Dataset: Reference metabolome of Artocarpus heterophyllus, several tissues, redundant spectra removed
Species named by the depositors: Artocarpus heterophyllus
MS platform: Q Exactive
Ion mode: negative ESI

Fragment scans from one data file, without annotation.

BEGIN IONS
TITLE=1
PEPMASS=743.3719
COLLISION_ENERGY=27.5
59.0124 1
60.9918 16
61.9870 3
87.0076 2
88.0027 4
88.9868 100
89.0232 16
89.9902 1
171.1021 4
209.1179 2
277.2176 1
278.2203 1
293.2126 3
397.1355 1
END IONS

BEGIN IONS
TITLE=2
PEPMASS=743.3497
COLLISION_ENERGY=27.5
59.0125 5
71.0126 2
73.0284 2
122.0363 32
123.0801 2
135.0441 8
136.0522 4
137.0231 4
149.0601 2
150.0677 5
151.0389 4
151.0756 43
152.0471 3
165.0543 2
187.0970 2
196.0376 5
307.1898 5
336.1934 5
343.2133 6
413.2692 2
431.2805 3
449.2899 7
477.2854 3
495.2967 23
496.3035 4
699.3593 100
700.3633 24
743.3582 6
END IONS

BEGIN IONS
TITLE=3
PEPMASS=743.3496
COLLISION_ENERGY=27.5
59.0125 8
71.0126 5
89.0232 3
101.0233 2
122.0362 18
123.0437 3
135.0441 6
136.0520 9
137.0235 4
149.0599 3
150.0674 4
151.0394 4
151.0756 28
165.0914 5
196.0364 5
201.1123 3
293.1765 3
329.1973 2
343.2114 5
385.1297 4
449.2899 7
477.2852 2
494.2897 3
495.2963 24
496.2995 3
657.3515 3
699.3593 100
700.3638 19
END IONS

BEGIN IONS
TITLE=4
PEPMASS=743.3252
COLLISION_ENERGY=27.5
59.0125 41
70.9949 11
71.0126 18
85.0283 9
89.0231 17
96.9590 13
101.0232 14
109.0281 9
113.0233 10
119.0346 7
121.0282 8
123.0440 16
137.0233 8
149.0230 13
151.0393 13
171.1019 8
197.1176 27
205.0498 7
209.1176 28
291.1975 11
309.2072 100
310.2091 10
397.1355 27
415.1459 41
581.2771 57
699.3751 12
707.3483 13
743.3288 43
END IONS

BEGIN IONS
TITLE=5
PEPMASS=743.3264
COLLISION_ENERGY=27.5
59.0126 69
71.0126 31
73.0283 16
85.0282 17
87.0074 15
89.0232 14
96.9590 20
101.0234 22
109.0281 11
113.0236 11
119.0493 15
125.0235 12
135.0440 11
165.0913 11
171.1010 15
196.0370 12
197.1179 34
201.1126 13
209.1183 26
225.1134 11
291.1961 15
309.2065 100
397.1348 38
415.1469 47
698.3821 12
699.3860 41
707.3464 21
743.3296 50
END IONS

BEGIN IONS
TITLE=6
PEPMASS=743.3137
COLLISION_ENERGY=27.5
59.0125 4
71.0125 4
85.0283 2
89.0232 2
99.0075 1
101.0233 2
113.0232 3
121.0284 10
135.0443 1
147.0440 3
149.0235 65
150.0268 3
163.0394 1
164.0470 51
165.0506 2
175.0028 4
179.0704 5
190.0264 10
193.0136 1
205.0500 19
208.0373 6
223.0607 100
224.0640 5
243.1597 3
405.2133 1
519.2442 6
537.2554 5
743.3055 6
END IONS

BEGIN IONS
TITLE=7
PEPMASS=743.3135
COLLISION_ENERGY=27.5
59.0125 100
60.0159 1
71.0126 11
73.0282 4
83.0128 2
85.0283 5
89.0234 1
95.0127 1
99.0078 1
101.0232 9
113.0233 4
153.0912 1
161.0447 5
225.1492 4
269.1034 11
311.1137 7
387.2032 1
END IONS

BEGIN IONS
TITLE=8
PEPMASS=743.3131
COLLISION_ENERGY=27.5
59.0125 2
60.9918 1
67.0177 3
69.0332 1
71.0125 1
85.0283 6
87.0075 5
93.0334 22
111.0442 3
119.0492 5
127.0390 1
129.0180 1
145.0289 1
163.0392 7
173.0448 10
191.0555 100
192.0591 4
287.0672 1
337.0930 30
338.0955 3
END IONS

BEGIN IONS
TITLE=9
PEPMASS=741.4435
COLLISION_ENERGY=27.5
59.0125 7
71.0126 9
71.0490 2
73.0280 2
85.0280 2
89.0234 4
97.0283 4
97.0648 2
99.0076 13
101.0233 3
113.0232 2
125.0964 6
163.1116 7
171.1021 7
181.1227 16
199.1334 27
201.1122 3
207.1021 32
225.1128 65
226.1158 3
243.1234 12
253.0936 4
279.2330 51
280.2366 5
461.2021 11
479.2123 4
723.4325 6
741.4429 100
END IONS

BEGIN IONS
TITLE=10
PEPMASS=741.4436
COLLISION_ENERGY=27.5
59.0125 5
71.0125 7
78.9580 2
99.0074 5
101.0232 5
109.0644 4
113.0232 3
125.0960 5
163.1122 5
171.1019 39
172.1055 2
181.1221 3
197.1170 8
199.1332 6
201.1130 15
207.1021 14
215.1290 4
225.1129 32
235.0811 6
243.1233 3
253.0921 10
277.2193 3
279.2328 100
280.2364 12
443.1921 2
461.2040 4
723.4282 4
741.4440 28
END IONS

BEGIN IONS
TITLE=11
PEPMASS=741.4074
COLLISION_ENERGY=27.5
59.0125 13
61.9870 4
71.0126 8
85.0280 3
89.0231 4
97.0646 5
101.0234 7
113.0231 5
151.1119 20
169.1225 85
170.1257 4
171.1018 4
195.1023 3
197.1174 17
209.1178 14
210.1212 4
211.1338 20
213.1128 15
227.1287 3
235.0806 3
253.0927 10
291.1964 7
295.2280 5
309.2070 10
311.2232 6
431.1926 5
449.2004 6
741.4071 100
END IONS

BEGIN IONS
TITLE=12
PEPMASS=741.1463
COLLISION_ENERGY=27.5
59.0125 1
61.9870 1
77.0383 2
121.0285 100
122.0317 3
165.0185 68
166.0216 2
180.0574 1
181.0655 3
191.0345 2
197.1178 1
209.1176 4
210.1209 2
211.1334 4
212.1369 1
225.0551 2
253.0926 1
293.2122 1
294.2156 2
309.2075 1
311.2210 1
313.0721 2
357.0613 10
741.1445 4
END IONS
